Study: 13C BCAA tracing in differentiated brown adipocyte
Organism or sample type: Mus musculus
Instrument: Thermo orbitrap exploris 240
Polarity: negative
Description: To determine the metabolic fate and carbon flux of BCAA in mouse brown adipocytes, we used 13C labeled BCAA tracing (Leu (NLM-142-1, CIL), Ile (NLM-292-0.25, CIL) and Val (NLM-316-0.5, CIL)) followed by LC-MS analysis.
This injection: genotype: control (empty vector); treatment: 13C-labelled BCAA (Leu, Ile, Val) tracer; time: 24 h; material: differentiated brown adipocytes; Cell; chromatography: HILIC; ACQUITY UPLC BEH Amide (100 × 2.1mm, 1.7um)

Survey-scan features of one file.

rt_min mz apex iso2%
1.66 426.061 1.7e5 -
1.66 353.996 1.7e5 -
1.66 201.059 9.6e4 -
1.67 113.991 4.1e5 -
1.67 416.866 3.2e5 -
1.67 614.831 1.7e5 -
1.67 188.938 1.3e5 -
1.67 263.135 1.2e5 -
1.67 203.055 1.2e5 -
1.67 333.001 1.2e5 -
1.67 188.971 1.2e5 -
1.67 327.005 1.0e5 -
1.67 249.113 9.8e4 -
1.67 354.923 8.2e4 -
1.69 188.958 9.2e5 -
1.69 203.074 7.0e5 -
1.69 188.960 3.9e5 -
1.69 401.895 3.1e5 -
1.69 302.976 2.6e5 -
1.69 286.951 1.9e5 -
1.69 188.965 1.4e5 -
1.69 180.934 1.4e5 -
1.69 202.111 1.1e5 -
1.69 202.977 9.3e4 -
1.69 384.934 9.3e4 -
1.69 370.028 7.5e4 -
1.69 319.076 7.5e4 -
1.70 321.989 3.3e5 -
1.70 351.999 2.5e5 -
1.70 325.007 2.0e5 -
1.70 193.025 1.4e5 -
1.70 322.961 1.4e5 -
1.70 169.027 1.3e5 -
1.70 190.937 1.2e5 -
1.70 438.896 1.1e5 -
1.70 447.037 1.1e5 -
1.70 157.014 8.1e4 -
1.71 188.957 1.1e6 -
1.71 190.944 7.3e5 -
1.71 79.957 4.4e5 -
1.71 418.863 3.8e5 -
1.71 300.979 3.3e5 -
1.71 248.080 1.5e5 -
1.71 221.067 1.2e5 -
1.71 289.980 1.1e5 -
1.71 149.959 1.0e5 -
1.71 357.101 8.4e4 -
1.71 167.997 8.4e4 -
1.71 449.034 8.3e4 -
1.71 180.013 8.1e4 -
1.71 292.140 8.1e4 -
1.71 247.918 7.5e4 -
1.73 323.010 2.4e5 -
1.73 274.933 1.4e5 -
1.73 379.994 1.1e5 -
1.74 193.072 6.2e5 -
1.74 324.958 1.3e5 -
1.74 358.007 1.1e5 -
1.74 202.028 1.0e5 -
1.74 296.976 1.0e5 -
1.74 488.038 8.7e4 -
1.74 290.969 8.5e4 -
1.74 198.017 8.5e4 -
1.74 381.015 7.3e4 -
1.76 272.952 9.9e5 -
1.76 203.087 2.7e5 -
1.76 486.041 1.4e5 -
1.76 222.901 1.0e5 -
1.76 134.047 9.6e4 -
1.77 274.949 1.6e5 -
1.77 352.957 7.9e4 -
1.79 257.078 1.5e5 -
1.80 179.056 2.6e5 -
1.81 431.042 2.5e5 -
1.81 433.039 1.6e5 23
1.81 211.036 1.5e5 -
1.81 254.052 7.7e4 -
1.83 109.041 1.3e5 -
1.83 125.061 9.9e4 -
1.84 87.045 2.6e5 -
1.85 113.991 4.0e5 -
1.85 306.156 1.7e5 -
1.85 278.125 1.4e5 -
1.85 149.061 1.3e5 -
1.85 248.054 9.1e4 -
1.85 165.077 7.4e4 -
1.88 116.929 7.4e5 -
1.90 151.061 6.2e5 -
1.90 143.991 2.7e5 -
1.90 362.147 1.3e5 -
1.90 204.979 1.1e5 -
1.90 225.927 7.7e4 -
1.91 365.066 8.4e5 5
1.91 113.991 3.6e5 -
1.91 217.003 2.5e5 -
1.92 179.035 9.6e5 -
1.94 119.947 3.4e5 -
1.94 247.059 7.9e4 -
1.95 270.083 3.1e5 -
1.95 359.078 2.0e5 -
1.95 235.974 1.2e5 -
1.95 407.146 7.5e4 -
1.96 134.047 4.0e5 -
1.96 156.991 3.2e5 -
1.96 116.973 2.0e5 -
1.96 257.080 1.5e5 -
1.96 334.056 1.2e5 -
1.96 236.993 9.4e4 -
1.96 226.013 8.8e4 -
1.96 118.970 7.5e4 -
1.98 243.064 8.8e5 37
1.98 332.059 4.4e5 -
1.98 171.103 3.5e5 -
1.98 202.071 3.0e5 -
1.98 353.110 2.4e5 -
1.98 169.027 2.4e5 -
1.98 119.017 1.7e5 -
1.98 223.020 1.5e5 -
1.98 251.114 1.4e5 -
1.98 213.054 9.8e4 -
1.98 389.091 8.7e4 -
1.98 83.025 7.4e4 -
1.99 292.946 1.1e6 -
1.99 183.103 7.7e5 -
1.99 323.086 7.6e5 -
1.99 379.027 6.8e5 -
1.99 256.961 5.5e5 -
1.99 177.077 5.5e5 -
1.99 270.995 5.2e5 -
1.99 233.924 4.0e5 -
1.99 421.125 4.0e5 -
1.99 405.089 3.0e5 -
1.99 202.144 2.8e5 -
1.99 234.922 2.6e5 -
1.99 151.056 2.5e5 -
1.99 383.107 2.4e5 -
1.99 434.026 2.4e5 -
1.99 397.037 2.3e5 -
1.99 211.973 2.3e5 -
1.99 309.119 2.2e5 -
1.99 199.134 1.9e5 -
1.99 237.098 1.8e5 -
1.99 184.038 1.8e5 -
1.99 195.014 1.7e5 -
1.99 339.060 1.7e5 -
1.99 293.946 1.4e5 -
1.99 316.982 1.2e5 -
1.99 311.902 1.2e5 -
1.99 325.114 1.1e5 -
1.99 295.104 1.1e5 -
1.99 222.114 9.3e4 -
1.99 138.056 8.9e4 -
2.00 196.994 1.0e6 -
2.00 173.958 9.8e5 -
2.00 157.087 9.7e5 -
2.00 296.082 6.8e5 -
2.00 154.991 6.3e5 -
2.00 193.017 6.2e5 -
2.00 174.955 6.1e5 -
2.00 134.047 6.1e5 -
2.00 319.061 5.3e5 -
2.00 228.984 5.0e5 -
2.00 483.173 4.6e5 -
2.00 374.894 3.3e5 -
2.00 151.057 2.9e5 -
2.00 379.081 2.8e5 -
2.00 187.134 2.3e5 -
2.00 159.066 2.2e5 -
2.00 239.023 2.0e5 -
2.00 155.947 2.0e5 -
2.00 302.102 2.0e5 -
2.00 392.905 1.8e5 -
2.00 117.929 1.8e5 -
2.00 223.082 1.8e5 -
2.00 343.096 1.7e5 -
2.00 129.031 1.7e5 -
2.00 431.317 1.6e5 -
2.00 262.094 1.5e5 -
2.00 374.949 1.5e5 -
2.00 213.088 1.5e5 -
2.00 207.082 1.3e5 -
2.00 156.944 1.2e5 -
2.00 265.093 1.1e5 -
2.00 222.953 1.1e5 -
2.00 95.025 1.1e5 -
2.00 206.021 1.0e5 -
2.00 181.087 9.1e4 -
2.00 291.054 7.6e4 -
2.02 165.067 8.1e5 -
2.02 202.072 7.6e5 -
2.02 276.030 6.2e5 -
2.02 175.018 6.2e5 -
2.02 153.982 5.8e5 -
2.02 148.041 5.5e5 -
2.02 163.018 4.8e5 -
2.02 284.089 3.8e5 -
2.02 287.045 3.7e5 -
2.02 124.980 3.7e5 -
2.02 80.917 2.7e5 -
2.02 202.068 2.4e5 -
2.02 156.988 2.4e5 -
2.02 78.919 2.3e5 -
2.02 184.029 2.2e5 -
2.02 267.054 2.2e5 -
2.02 242.080 2.1e5 -
2.02 182.046 1.8e5 -
2.02 117.037 1.8e5 -
2.02 121.992 1.7e5 -
2.02 233.979 1.5e5 -
2.02 162.077 1.4e5 -
2.02 157.051 1.3e5 -
2.02 297.153 1.2e5 -
2.02 339.199 1.2e5 -
2.02 201.113 1.2e5 -
2.02 197.994 1.1e5 -
2.02 223.028 1.1e5 -
2.02 161.036 1.1e5 -
2.02 294.943 1.0e5 -
2.02 145.014 1.0e5 -
2.02 245.140 9.2e4 -
2.02 235.064 9.0e4 -
2.02 327.021 8.9e4 -
2.02 169.087 8.3e4 -
2.02 350.127 8.1e4 -
2.02 201.067 7.9e4 -
2.02 205.072 7.6e4 -
2.02 168.999 7.5e4 -
2.02 249.098 7.4e4 -
2.03 127.017 9.3e5 -
2.03 311.169 2.9e5 -
2.03 193.026 2.4e5 -
2.03 325.185 2.0e5 -
2.03 153.004 1.7e5 -
2.03 156.001 1.7e5 -
2.03 116.935 1.3e5 -
2.03 301.093 1.2e5 -
2.03 227.165 1.1e5 -
2.03 133.996 1.1e5 -
2.03 434.266 1.1e5 -
2.03 187.098 1.1e5 -
2.03 330.956 1.0e5 -
2.03 269.249 1.0e5 -
2.03 238.039 9.3e4 -
2.03 213.150 8.9e4 -
2.03 256.958 8.8e4 -
2.03 207.087 8.6e4 -
2.03 201.071 8.0e4 -
2.03 370.868 7.8e4 -
2.03 212.028 7.5e4 -
2.05 215.023 1.1e6 -
2.05 202.073 8.3e5 -
2.05 164.035 7.2e5 -
2.05 285.011 5.1e5 -
2.05 253.021 3.6e5 -
2.05 284.268 3.0e5 -
2.05 259.999 2.9e5 -
2.05 275.086 2.4e5 -
2.05 122.973 2.4e5 -
2.05 292.192 1.0e5 -
2.05 153.068 9.8e4 -
2.05 348.283 9.5e4 -
2.05 84.009 9.1e4 -
2.05 298.990 8.9e4 -
2.05 289.951 8.7e4 -
2.05 191.068 8.5e4 -
2.05 339.088 8.4e4 -
2.05 136.007 7.9e4 -
2.05 334.902 7.6e4 -
2.05 168.989 7.5e4 -
2.05 297.244 7.4e4 -
2.06 221.067 8.3e5 -
2.06 153.066 5.6e5 -
2.06 194.057 3.4e5 -
2.06 152.010 1.7e5 -
2.06 336.910 1.6e5 -
2.06 144.030 1.5e5 -
2.06 253.093 1.3e5 -
2.06 398.266 1.3e5 -
2.06 179.030 1.2e5 -
2.06 191.093 1.2e5 -
2.06 207.005 1.2e5 -
2.06 209.084 1.1e5 -
2.06 149.025 1.1e5 -
2.06 207.051 1.0e5 -
2.06 245.009 9.2e4 -
2.06 387.129 9.2e4 -
2.06 222.098 8.2e4 -
2.06 97.030 8.0e4 -
2.06 265.148 7.3e4 -
2.08 293.176 6.3e5 -
2.08 281.124 5.5e5 -
2.08 129.014 4.2e5 -
2.08 208.083 3.2e5 -
2.08 248.000 2.9e5 -
2.08 114.936 2.5e5 -
2.08 336.965 2.3e5 -
2.08 162.020 2.0e5 -
2.08 199.978 1.8e5 -
2.08 474.854 1.6e5 -
2.08 194.054 1.1e5 -
2.08 282.065 1.0e5 -
2.08 196.025 1.0e5 -
2.08 257.016 9.0e4 -
2.08 226.029 7.9e4 -
2.08 122.981 7.6e4 -
2.09 168.067 7.0e5 -
2.09 288.951 3.8e5 -
2.09 226.043 3.0e5 -
2.09 292.977 2.4e5 -
2.09 122.979 2.2e5 -
2.09 85.029 1.9e5 -
2.09 150.023 1.7e5 -
2.09 295.140 1.4e5 -
2.09 152.986 1.3e5 -
2.09 158.977 1.2e5 -
2.09 98.025 1.2e5 -
2.09 276.943 1.1e5 -
2.09 303.021 1.0e5 -
2.09 208.028 9.0e4 -
2.09 327.058 8.2e4 -
2.11 99.009 8.0e5 -
2.11 396.931 3.9e5 -
2.11 307.047 2.7e5 -
2.11 152.006 2.5e5 -
2.11 175.043 2.2e5 -
2.11 375.311 2.2e5 -
2.11 113.024 2.0e5 -
2.11 233.010 1.9e5 -
2.11 230.024 1.7e5 -
2.11 130.014 1.6e5 -
2.11 159.103 1.5e5 -
2.11 191.080 1.4e5 -
2.11 175.025 1.1e5 -
2.11 108.022 1.0e5 -
2.11 126.031 7.9e4 -
2.11 86.025 7.8e4 -
2.12 183.087 9.3e5 -
2.12 163.040 3.1e5 -
2.12 177.040 2.3e5 -
2.12 330.902 2.0e5 -
2.12 181.039 1.9e5 -
2.12 170.046 1.8e5 -
2.12 231.087 1.6e5 -
2.12 294.120 1.3e5 -
2.12 169.062 1.1e5 -
2.12 370.954 1.0e5 -
2.12 275.057 9.6e4 -
2.12 152.068 9.0e4 -
2.12 147.947 8.5e4 -
2.12 111.009 8.3e4 -
2.12 159.030 7.9e4 -
2.12 207.033 7.7e4 -
2.13 72.993 5.5e5 -
2.13 71.014 4.4e5 -
2.13 267.091 2.9e5 -
2.13 114.936 2.8e5 -
2.13 281.249 2.6e5 -
2.13 161.046 2.6e5 -
2.13 103.004 2.1e5 -
2.13 308.135 2.0e5 -
2.13 88.040 2.0e5 -
2.13 412.905 1.7e5 -
2.13 112.999 1.4e5 -
2.13 100.012 1.2e5 -
2.13 74.025 9.6e4 -
2.13 212.031 9.3e4 -
2.13 179.071 8.1e4 -
2.13 163.051 7.5e4 -
2.15 135.945 5.2e5 -
2.15 151.040 3.6e5 -
2.15 197.057 1.9e5 -
2.15 166.062 1.8e5 -
2.15 136.108 1.7e5 -
2.15 108.013 1.6e5 -
2.15 112.015 1.5e5 -
2.15 150.056 1.3e5 -
2.15 197.012 1.2e5 -
2.15 185.118 1.1e5 -
2.15 194.049 1.1e5 -
2.15 200.002 1.0e5 -
2.15 145.087 9.5e4 -
2.15 430.861 9.2e4 -
2.15 235.120 9.1e4 -
2.15 264.109 8.4e4 -
2.15 160.052 8.4e4 -
2.15 359.047 8.2e4 -
2.15 95.976 7.3e4 -
2.16 107.050 9.4e5 -
2.16 161.003 5.7e5 -
2.16 151.065 4.2e5 -
2.16 151.064 3.9e5 -
2.16 137.046 3.2e5 -
2.16 414.887 2.5e5 -
2.16 265.075 2.4e5 -
2.16 255.961 2.2e5 -
2.16 235.182 2.0e5 -
2.16 270.935 2.0e5 -
2.16 178.051 1.8e5 -
2.16 238.093 1.8e5 -
2.16 314.982 1.7e5 -
